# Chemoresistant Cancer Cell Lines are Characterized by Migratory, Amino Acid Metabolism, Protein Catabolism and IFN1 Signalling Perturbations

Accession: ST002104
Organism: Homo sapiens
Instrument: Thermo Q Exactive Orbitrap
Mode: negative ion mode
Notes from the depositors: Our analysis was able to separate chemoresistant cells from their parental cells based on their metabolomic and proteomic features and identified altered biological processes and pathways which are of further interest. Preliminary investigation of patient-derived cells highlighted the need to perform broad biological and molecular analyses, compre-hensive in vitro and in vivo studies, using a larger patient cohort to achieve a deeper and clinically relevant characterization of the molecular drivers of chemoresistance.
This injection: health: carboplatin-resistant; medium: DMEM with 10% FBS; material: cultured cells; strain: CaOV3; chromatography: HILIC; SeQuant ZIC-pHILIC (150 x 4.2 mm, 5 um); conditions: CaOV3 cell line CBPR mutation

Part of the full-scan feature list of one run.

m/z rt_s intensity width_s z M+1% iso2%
89.024 81 4.7e6 14 - - -
473.281 182 1.4e7 12 1 31 5
885.548 183 5.6e6 8 1 53 -
273.127 184 2.3e7 14 2 27 -
786.528 184 4.7e6 8 1 51 -
134.865 187 1.3e8 11 - - -
132.868 187 1.1e8 12 - - -
136.863 187 4.5e7 11 - - -
339.199 187 1.3e7 17 1 20 -
138.860 187 5.9e6 13 - - -
325.184 190 1.7e7 18 - - -
367.284 190 1.2e7 17 - - -
426.967 192 5.3e6 13 - - -
311.295 193 7.6e6 21 - - -
311.168 194 2.2e7 16 1 18 -
283.296 194 5.7e6 24 1 19 -
265.147 195 4.0e7 14 1 16 4
641.571 195 1.2e7 13 1 47 12
375.311 195 5.0e6 15 1 27 -
283.264 196 8.6e8 23 1 20 2
281.248 196 4.6e7 20 1 20 -
613.540 196 2.4e7 12 - - -
723.595 196 4.9e6 23 - - -
357.300 197 4.4e7 21 1 23 5
401.290 197 1.5e7 23 1 25 -
279.233 197 9.7e6 15 1 21 -
297.152 197 9.0e6 16 - - -
393.277 197 8.3e6 21 1 33 32
715.609 197 7.4e6 13 1 43 -
792.537 197 6.7e6 30 1 56 -
846.584 197 6.1e6 29 1 46 -
818.554 198 6.6e6 32 - - -
820.568 198 6.4e6 40 - - -
329.269 199 3.1e7 36 1 25 -
585.509 199 1.6e7 14 - - -
253.217 199 1.5e7 15 1 21 -
687.577 199 1.1e7 16 1 43 -
269.248 199 1.0e7 19 - - -
614.543 199 9.4e6 12 1 28 -
297.243 199 6.4e6 19 - - -
255.232 200 1.0e9 27 1 18 -
241.217 200 1.2e7 17 - - -
436.244 200 8.6e6 28 1 29 -
365.245 200 5.6e6 22 - - -
373.259 201 1.1e7 33 - - -
374.244 201 3.8e7 24 1 24 4
586.512 201 6.3e6 14 - - -
659.548 201 5.7e6 16 1 42 -
225.185 202 1.4e7 12 1 17 -
347.279 203 5.6e6 30 - - -
255.181 203 5.3e6 14 - - -
227.201 204 6.8e7 19 1 15 2
255.211 204 5.3e6 26 - - -
277.144 205 2.2e7 12 1 19 -
277.180 205 7.8e6 12 1 22 -
385.295 207 2.6e8 15 1 26 4
293.175 207 2.4e7 12 1 20 -
192.144 208 3.5e8 14 2 26 -
199.170 208 4.5e7 13 1 12 -
219.175 208 3.1e7 35 - - -
197.154 209 7.4e6 11 1 23 -
357.282 210 5.1e6 13 2 65 -
220.178 210 6.0e6 33 - - -
513.415 212 1.4e7 8 1 34 8
541.446 212 8.3e6 9 1 40 -
185.154 212 7.8e6 10 1 15 -
183.139 213 6.5e8 10 1 12 1
171.139 216 2.9e7 10 1 11 -
365.117 218 3.0e7 11 1 23 5
695.563 218 7.2e6 36 1 33 -
157.123 223 3.9e7 10 1 10 -
486.343 223 5.6e6 32 - - -
333.091 233 2.3e8 12 1 19 4
192.048 233 6.1e7 12 1 11 1
289.101 233 1.4e7 12 1 19 4
143.107 235 1.5e7 11 1 10 -
134.865 236 1.1e8 55 - - -
136.863 238 3.5e7 55 - - -
203.834 238 1.0e7 39 - - -
138.860 241 5.1e6 40 - - -
539.411 242 9.0e6 10 1 29 -
567.443 242 7.8e6 13 - - -
201.113 242 6.9e6 3 - - -
307.111 244 8.7e6 22 - - -
559.457 246 1.1e7 18 - - -
201.130 247 5.9e7 20 1 15 -
201.174 247 3.6e7 16 - - -
290.082 247 1.5e7 17 - - -
531.425 247 1.2e7 16 1 35 -
476.912 247 8.1e6 22 - - -
199.718 247 7.5e6 10 - - -
202.596 247 7.2e6 10 - - -
245.156 248 8.6e6 18 - - -
201.149 248 8.4e9 21 1 12 1
403.305 248 2.0e8 14 1 26 4
411.292 249 6.6e6 22 - - -
201.124 250 3.0e7 18 - - -
201.191 250 8.1e6 12 - - -
201.180 251 2.2e7 19 - - -
237.126 251 1.1e7 19 - - -
204.157 251 7.1e6 20 - - -
292.080 251 5.9e6 19 - - -
478.910 252 1.1e7 24 - - -
614.451 252 6.4e6 20 - - -
201.165 253 3.9e7 21 - - -
389.978 253 1.6e7 23 1 17 48
387.980 253 1.4e7 22 - - -
201.185 254 2.5e7 11 - - -
480.908 254 7.8e6 22 - - -
202.601 254 6.7e6 7 - - -
199.713 254 6.3e6 7 - - -
199.134 254 6.2e6 17 - - -
89.024 255 5.1e6 84 - - -
613.448 256 1.6e7 21 - - -
201.108 258 1.1e7 7 - - -
612.453 258 4.9e6 21 - - -
429.303 259 9.3e6 22 - - -
202.597 260 6.1e6 5 - - -
199.717 260 5.9e6 6 - - -
236.759 264 6.7e6 24 - - -
296.762 266 5.8e6 10 - - -
207.830 267 5.4e6 9 - - -
232.763 267 3.0e7 23 - - -
205.832 267 1.3e7 14 - - -
114.901 267 9.0e6 24 - - -
116.899 267 5.9e6 16 - - -
292.767 267 5.4e6 20 - - -
129.055 269 6.0e8 5 1 7 1
115.076 269 4.9e7 5 1 7 -
123.902 269 2.5e7 45 - - -
350.117 269 9.0e6 4 1 18 -
262.579 269 7.4e6 5 2 28 -
303.765 269 6.9e6 4 - - -
242.186 269 5.2e6 5 - - -
301.767 269 4.9e6 4 - - -
305.763 269 4.7e6 4 - - -
202.108 270 7.5e7 4 1 10 -
236.092 270 3.8e7 4 1 15 -
217.144 270 3.7e7 4 1 12 -
159.066 270 3.7e7 4 1 7 -
526.164 270 1.5e7 4 1 33 -
513.154 270 1.3e7 4 1 21 -
241.119 270 1.2e7 4 1 10 -
127.040 270 1.0e7 4 - - -
114.936 270 7.4e6 10 - - -
275.104 270 6.3e6 3 - - -
189.542 270 4.7e6 4 2 12 -
226.552 271 1.4e8 6 2 22 -
454.110 271 8.4e7 7 1 23 10
376.133 271 2.5e7 5 1 22 -
192.066 271 1.9e7 5 1 11 -
225.160 271 1.6e7 10 1 14 8
227.549 271 1.2e7 6 2 23 -
423.122 271 7.6e6 5 1 18 -
516.029 271 6.6e6 9 - - -
211.058 271 5.6e6 4 - - -
254.698 271 5.0e6 4 - - -
257.513 271 4.7e6 8 2 28 -
190.054 281 8.6e6 11 1 9 -
371.218 282 1.2e7 19 - - -
120.901 286 6.7e6 71 - - -
116.907 286 2.0e7 69 - - -
118.904 288 2.0e7 72 - - -
314.728 299 1.5e7 145 - - -
89.024 299 4.9e6 10 - - -
294.764 303 3.3e7 78 1 3 60
203.834 303 3.1e7 78 - - -
223.798 303 2.7e7 113 - - -
292.767 303 1.9e7 78 - - -
221.800 303 1.8e7 113 - - -
298.760 303 5.3e6 78 - - -
205.832 304 3.6e7 78 1 1 41
225.795 304 1.5e7 117 - - -
316.726 304 5.7e6 145 - - -
112.985 308 4.8e7 71 1 3 -
383.697 322 1.3e7 95 1 5 -
310.733 322 1.1e7 145 - - -
114.901 324 1.5e7 108 - - -
385.695 325 1.1e7 95 - - -
381.699 325 6.2e6 95 - - -
214.798 325 5.8e6 83 - - -
307.112 337 4.8e6 61 1 17 -
116.899 342 1.1e7 106 - - -
474.628 354 5.0e6 114 - - -
230.766 357 3.1e7 125 - - -
312.731 357 1.9e7 146 - - -
332.659 357 5.0e6 71 - - -
232.763 357 5.6e7 126 - - -
234.761 357 4.0e7 123 - - -
236.759 365 1.5e7 122 - - -
219.848 367 9.4e6 92 - - -
217.850 389 7.9e6 95 - - -
134.865 400 5.3e7 78 - - -
132.868 400 4.6e7 96 - - -
136.863 400 1.8e7 96 - - -
308.780 403 7.2e6 79 - - -
201.149 407 5.7e8 32 1 12 1
401.663 415 1.1e7 50 - - -
492.593 415 5.6e6 29 1 7 67
405.659 415 5.6e6 29 - - -
399.665 416 5.0e6 29 - - -
403.661 417 1.1e7 29 - - -
129.055 418 8.5e7 15 1 7 1
487.305 418 6.1e6 15 1 24 36
513.328 422 2.1e7 15 1 48 11
451.328 422 1.9e7 15 1 28 6
739.496 422 1.6e7 12 1 44 13
677.495 422 9.8e6 11 1 42 9
225.160 424 5.5e7 7 1 12 3
115.076 424 1.2e7 5 1 6 -
159.066 425 1.8e7 5 1 8 -
127.040 425 5.3e6 5 - - -
202.108 426 2.1e7 5 1 9 -
236.092 426 1.4e7 4 1 12 -
350.117 426 5.7e6 5 1 18 -
115.040 426 1.7e8 4 1 5 -
371.059 426 1.1e8 5 1 22 4
217.144 426 1.6e7 5 1 11 -
131.071 426 5.4e6 5 - - -
150.989 426 5.2e6 4 - - -
353.048 427 5.6e8 7 1 21 4
178.051 427 1.2e8 4 1 10 -
121.029 427 6.5e7 4 1 8 -
192.066 427 6.3e7 4 1 11 -
190.054 427 6.1e7 4 1 6 7
121.040 427 4.7e7 5 1 5 -
176.038 427 4.6e7 5 1 5 6
513.154 427 1.6e7 4 1 22 -
117.055 427 1.5e7 5 1 5 -
188.092 427 1.3e7 4 - - -
176.021 427 1.3e7 6 2 19 -
241.119 427 8.4e6 4 1 9 -
275.103 427 7.5e6 4 1 16 -
262.579 427 6.0e6 5 - - -
158.082 427 5.9e6 4 - - -
211.058 427 5.9e6 4 2 29 -
220.064 427 5.7e6 4 - - -
172.061 427 5.3e6 5 - - -
133.087 427 5.3e6 4 - - -
128.017 427 5.2e6 4 - - -
134.047 427 4.9e6 4 - - -
376.133 428 9.9e6 19 - - -
114.936 428 7.7e6 22 - - -
203.868 428 6.3e6 23 - - -
205.867 428 6.1e6 6 - - -
423.122 428 5.3e6 4 1 19 -
303.765 431 6.3e6 35 - - -
182.013 434 8.1e6 12 1 6 5
214.832 435 1.5e7 57 1 2 40
212.834 435 1.3e7 29 - - -
125.900 435 1.2e7 28 - - -
204.981 438 4.6e7 13 1 7 5
454.110 440 4.0e7 12 1 24 9
227.549 440 5.5e6 13 2 22 -
226.552 441 6.3e7 13 2 22 -
660.099 441 9.3e6 9 1 33 20
516.029 441 5.9e6 15 - - -
87.045 449 5.0e6 12 - - -
401.663 456 5.5e6 91 1 5 104
168.066 466 4.0e7 14 1 8 -
230.139 472 5.1e6 15 1 12 -
292.140 473 8.8e6 15 1 14 3
312.731 477 1.7e7 163 - - -
232.763 484 2.4e7 62 - - -
234.761 484 1.7e7 64 - - -
230.766 484 1.3e7 64 - - -
316.726 484 5.3e6 163 - - -
236.759 485 6.3e6 63 - - -
387.693 496 4.9e6 127 - - -
383.697 500 1.4e7 126 - - -
385.695 500 1.1e7 126 - - -
381.699 500 6.5e6 126 1 5 -
292.767 501 2.3e7 157 - - -
296.762 501 2.3e7 157 1 3 -
314.728 501 1.4e7 163 - - -
114.901 501 1.1e7 104 - - -
111.020 502 9.9e6 10 1 5 -
103.040 504 5.9e6 8 1 4 -
179.035 505 6.9e6 15 - - -
294.764 506 3.8e7 157 - - -
220.100 513 8.0e6 15 - - -
218.103 517 8.8e7 15 1 10 -
437.213 517 8.8e6 12 1 21 7
87.009 520 2.0e7 7 - - -
307.112 525 9.5e7 15 1 17 4
87.009 525 2.8e7 11 1 5 -
351.101 525 3.0e7 15 1 20 5
228.126 526 4.0e7 15 - - -
229.134 526 8.6e6 15 1 15 -
703.210 526 5.2e6 11 1 45 17
89.024 531 5.2e6 11 - - -
298.760 535 6.6e6 157 1 3 -
207.830 536 1.9e7 159 - - -
116.899 542 8.3e6 102 - - -
326.124 542 5.5e6 15 1 19 -
236.759 542 5.3e6 25 - - -
130.051 547 7.0e6 19 1 6 -
190.072 555 7.0e6 16 1 8 -
112.051 559 7.7e6 11 1 5 -
166.018 562 8.2e6 15 1 4 4
205.832 568 4.7e7 158 - - -
203.834 568 3.9e7 158 - - -
181.050 568 1.7e7 15 - - -
89.024 575 1.0e8 8 - - -
371.218 575 5.3e6 36 1 21 -
243.062 577 7.5e6 12 1 13 -
111.020 578 1.1e7 14 1 5 -
132.868 579 3.2e7 31 - - -
408.140 579 1.9e7 12 1 22 4
136.863 579 1.2e7 33 - - -
164.071 581 2.6e8 14 1 10 1
258.991 581 8.2e6 12 1 12 44
261.970 581 5.7e6 15 1 11 77
221.800 582 2.9e7 92 - - -
372.104 582 1.3e7 14 1 15 4
90.027 583 8.8e6 9 - - -
310.733 583 8.6e6 164 - - -
160.061 583 8.5e6 21 - - -
90.027 587 1.2e7 5 - - -
232.763 592 2.2e7 55 - - -
236.759 592 5.8e6 31 - - -
234.761 596 1.6e7 51 - - -
230.766 596 1.2e7 50 - - -
89.019 603 5.9e6 12 - - -
186.045 609 6.1e7 34 - - -
275.855 609 6.4e6 37 - - -
187.042 610 2.4e8 34 1 7 1
331.908 611 5.4e6 24 - - -
277.853 612 7.0e6 38 - - -
189.057 613 1.2e7 11 1 7 -
329.910 613 6.1e6 24 - - -
177.957 613 5.8e6 33 - - -
89.034 614 8.1e6 14 - - -
89.019 614 9.1e6 17 - - -
89.014 614 8.6e6 4 - - -
89.032 614 6.6e6 14 - - -
130.087 616 2.4e8 14 1 7 -
217.082 616 1.1e7 9 - - -
89.036 616 5.4e6 5 - - -
225.006 617 6.8e6 9 - - -
89.024 618 1.1e9 24 1 4 1
179.056 618 5.1e7 15 1 8 -
89.019 620 9.7e6 17 - - -
218.067 623 1.1e7 14 1 8 -
128.022 624 8.5e6 6 - - -
129.032 625 7.6e6 20 - - -
128.035 626 2.2e9 24 - - -
318.999 626 1.6e7 24 - - -
314.866 626 7.2e6 24 - - -
257.077 627 1.2e8 17 1 12 2
225.933 627 3.1e7 38 1 6 72
279.059 628 4.7e7 24 1 12 2
129.038 629 1.2e8 24 1 11 1
128.045 629 1.8e7 24 - - -
128.043 629 1.4e7 22 - - -
128.016 629 1.3e7 5 - - -
320.997 629 7.3e6 23 - - -
316.864 629 7.3e6 24 - - -
430.083 632 7.1e6 24 1 21 -
128.022 633 8.6e6 8 1 9 -
128.021 634 1.0e7 13 - - -
128.052 636 1.2e7 15 - - -
128.016 637 6.7e6 7 - - -
150.017 642 2.1e7 27 1 6 -
212.017 642 6.9e6 25 - - -
223.798 643 4.3e7 93 1 2 56
227.793 645 6.3e6 92 - - -
130.087 646 3.3e8 15 1 6 -
190.009 646 6.0e6 14 - - -
225.006 646 4.8e6 11 - - -
146.046 653 4.9e7 13 1 6 -
134.865 653 3.3e7 54 - - -
383.697 662 8.6e6 53 - - -
385.695 662 7.4e6 51 - - -
381.699 662 4.8e6 50 1 4 -
148.044 666 5.7e7 13 1 5 5
100.985 677 1.7e7 28 - - -
203.082 680 5.0e7 16 1 12 1
225.064 680 1.3e7 18 1 12 -
265.057 680 5.5e6 18 - - -
296.762 682 1.7e7 86 1 3 -
331.028 682 4.7e6 15 1 13 -
100.985 683 1.9e7 6 - - -
232.763 683 1.5e7 22 - - -
230.766 689 8.1e6 24 - - -
234.761 690 1.0e7 22 - - -
114.901 690 9.8e6 36 - - -
116.899 691 7.0e6 43 - - -
214.832 701 8.8e6 113 - - -
145.031 702 6.8e6 10 - - -
121.050 703 5.0e6 11 - - -
212.834 703 8.3e6 71 - - -
145.073 703 5.8e6 7 - - -
100.985 707 2.6e7 25 - - -
145.034 707 8.5e6 9 - - -
123.902 715 1.9e7 91 - - -
145.030 715 1.6e7 5 - - -
242.949 715 1.2e7 34 - - -
145.066 715 1.2e7 17 - - -
244.946 715 7.8e6 35 - - -
